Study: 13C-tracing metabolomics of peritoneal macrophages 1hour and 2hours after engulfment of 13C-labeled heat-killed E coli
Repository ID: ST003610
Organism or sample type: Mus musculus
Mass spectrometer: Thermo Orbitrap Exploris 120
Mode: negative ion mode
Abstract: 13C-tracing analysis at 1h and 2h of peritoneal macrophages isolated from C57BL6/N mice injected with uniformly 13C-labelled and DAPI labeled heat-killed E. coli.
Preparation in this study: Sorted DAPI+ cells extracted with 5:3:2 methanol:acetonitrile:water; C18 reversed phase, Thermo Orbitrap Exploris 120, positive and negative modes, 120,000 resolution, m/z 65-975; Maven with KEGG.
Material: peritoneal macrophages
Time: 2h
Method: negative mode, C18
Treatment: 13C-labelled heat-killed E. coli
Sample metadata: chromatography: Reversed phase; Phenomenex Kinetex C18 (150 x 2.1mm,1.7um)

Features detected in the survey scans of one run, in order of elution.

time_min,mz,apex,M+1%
0.60,205.083,9.5e4,-
0.60,292.036,3.7e5,-
0.60,131.046,2.9e5,-
0.60,214.049,1.9e5,-
0.60,79.957,1.4e5,-
0.60,384.037,1.2e5,-
0.60,216.099,7.2e4,-
0.60,175.072,6.8e4,-
0.61,221.984,4.9e5,-
0.61,74.025,3.8e5,-
0.61,104.035,3.8e5,-
0.61,472.014,3.5e5,-
0.61,223.933,3.2e5,-
0.61,125.007,2.0e5,-
0.61,239.077,1.1e5,-
0.61,472.055,1.1e5,-
0.61,125.004,1.1e5,-
0.61,316.117,1.1e5,-
0.61,252.878,7.9e4,-
0.61,448.043,7.7e4,-
0.61,254.876,7.5e4,-
0.61,274.950,6.5e4,-
0.61,88.040,4.6e5,-
0.61,79.957,2.2e5,-
0.61,521.034,2.2e5,-
0.61,108.012,2.2e5,-
0.61,130.051,1.2e5,-
0.61,302.101,8.0e4,-
0.61,281.997,6.2e4,-
0.61,243.966,4.5e5,-
0.61,191.995,3.0e5,-
0.61,418.001,2.2e5,-
0.61,118.051,2.2e5,-
0.61,325.045,1.8e5,-
0.61,115.040,1.2e5,-
0.62,183.963,3.7e5,-
0.62,92.928,3.6e5,-
0.62,295.050,2.8e5,-
0.62,94.925,2.5e5,-
0.62,219.045,2.3e5,-
0.62,328.059,1.9e5,-
0.62,414.043,1.6e5,-
0.62,428.059,1.4e5,-
0.62,164.000,1.4e5,-
0.62,154.928,1.4e5,-
0.62,304.071,1.4e5,-
0.62,98.025,1.1e5,-
0.62,275.054,1.1e5,-
0.62,202.120,7.2e4,-
0.62,225.062,4.6e5,-
0.62,71.014,4.5e5,-
0.62,101.024,3.9e5,-
0.62,319.095,3.4e5,-
0.62,104.954,3.0e5,-
0.62,161.046,3.0e5,-
0.62,119.035,2.6e5,-
0.62,164.957,2.6e5,-
0.62,273.998,1.9e5,-
0.62,341.985,1.8e5,-
0.62,120.012,1.5e5,-
0.62,143.035,1.5e5,-
0.62,198.050,1.3e5,-
0.62,151.061,1.2e5,-
0.62,213.049,8.7e4,-
0.62,149.046,8.6e4,-
0.62,259.982,8.0e4,-
0.62,131.035,7.8e4,-
0.62,222.015,7.0e4,-
0.62,395.993,5.8e4,-
0.62,207.999,5.3e4,-
0.63,331.000,4.7e5,-
0.63,118.970,3.6e5,-
0.63,178.973,3.3e5,-
0.63,413.003,3.3e5,-
0.63,356.001,3.2e5,-
0.63,288.014,3.2e5,-
0.63,348.966,2.9e5,-
0.63,370.017,2.7e5,-
0.63,266.963,2.5e5,-
0.63,282.958,2.4e5,-
0.63,438.004,2.2e5,-
0.63,430.969,2.0e5,-
0.63,478.975,1.8e5,-
0.63,334.950,1.7e5,-
0.63,444.985,1.6e5,-
0.63,252.947,1.6e5,-
0.63,464.959,1.5e5,-
0.63,154.062,1.5e5,-
0.63,364.961,1.4e5,-
0.63,416.953,1.3e5,-
0.63,492.990,1.3e5,-
0.63,526.988,1.2e5,-
0.63,212.065,1.2e5,-
0.63,423.988,1.2e5,-
0.63,401.098,1.1e5,-
0.63,480.991,1.1e5,-
0.63,282.976,1.0e5,-
0.63,534.023,1.0e5,-
0.63,156.028,9.9e4,-
0.63,303.961,9.6e4,-
0.63,532.947,9.2e4,-
0.63,170.043,8.4e4,-
0.63,198.975,8.2e4,-
0.63,580.960,8.0e4,-
0.63,336.930,7.7e4,-
0.63,432.948,7.7e4,-
0.63,602.010,7.7e4,-
0.63,483.101,7.0e4,-
0.63,614.950,7.0e4,-
0.63,418.933,6.5e4,-
0.63,268.960,6.3e4,-
0.63,184.960,6.1e4,-
0.63,446.982,5.4e4,-
0.63,328.006,5.2e4,-
0.63,456.972,5.4e5,-
0.63,345.016,5.2e5,12
0.63,508.985,4.8e5,-
0.63,605.004,4.7e5,-
0.63,181.009,4.6e5,-
0.63,633.035,4.2e5,-
0.63,538.975,4.1e5,-
0.63,263.013,4.0e5,-
0.63,524.959,3.5e5,-
0.63,634.994,3.5e5,-
0.63,567.006,3.4e5,-
0.63,620.978,3.3e5,-
0.63,687.007,3.1e5,-
0.63,114.056,3.0e5,-
0.63,590.989,3.0e5,-
0.63,248.997,2.8e5,-
0.63,362.982,2.7e5,-
0.63,280.979,2.6e5,-
0.63,427.019,2.4e5,-
0.63,442.956,2.3e5,-
0.63,196.059,2.1e5,-
0.63,268.942,2.0e5,-
0.63,560.978,2.0e5,-
0.63,716.997,2.0e5,-
0.63,702.981,2.0e5,-
0.63,396.972,2.0e5,-
0.63,171.028,1.9e5,-
0.63,452.020,1.8e5,-
0.63,495.006,1.8e5,-
0.63,350.945,1.7e5,-
0.63,260.976,1.7e5,-
0.63,649.010,1.7e5,-
0.63,606.963,1.6e5,-
0.63,494.970,1.6e5,-
0.63,520.007,1.6e5,-
0.63,512.972,1.5e5,-
0.63,224.978,1.5e5,-
0.63,185.043,1.5e5,-
0.63,330.964,1.4e5,-
0.63,546.962,1.4e5,-
0.63,410.987,1.4e5,-
0.63,642.981,1.4e5,-
0.63,672.992,1.4e5,-
0.63,576.952,1.4e5,-
0.63,509.022,1.4e5,-
0.63,412.967,1.4e5,-
0.63,498.957,1.3e5,-
0.63,628.965,1.3e5,-
0.63,658.955,1.3e5,-
0.63,574.994,1.2e5,-
0.63,630.923,1.1e5,-
0.63,576.973,1.1e5,-
0.63,510.980,1.1e5,-
0.63,644.939,1.1e5,-
0.63,726.943,1.1e5,-
0.63,364.979,1.1e5,-
0.63,505.991,1.1e5,-
0.63,186.038,1.0e5,-
0.63,246.960,9.7e4,-
0.63,124.002,9.7e4,-
0.63,592.947,9.7e4,-
0.63,453.978,9.6e4,-
0.63,350.963,9.4e4,-
0.63,590.968,9.3e4,-
0.63,278.950,9.1e4,-
0.63,650.968,8.4e4,-
0.63,378.956,8.4e4,-
0.63,254.926,8.3e4,-
0.63,446.943,8.1e4,-
0.63,227.101,8.0e4,-
0.63,740.958,8.0e4,-
0.63,371.975,7.7e4,-
0.63,535.981,7.0e4,-
0.63,227.065,7.0e4,-
0.63,446.964,6.9e4,-
0.63,467.994,6.5e4,-
0.63,380.935,6.3e4,-
0.63,770.969,6.3e4,-
0.63,409.973,5.8e4,-
0.63,410.009,5.4e4,-
0.63,448.922,5.4e4,-
0.63,350.924,5.4e4,-
0.64,374.969,5.5e5,-
0.64,292.966,2.8e5,-
0.64,238.994,2.4e5,-
0.64,173.104,1.9e5,-
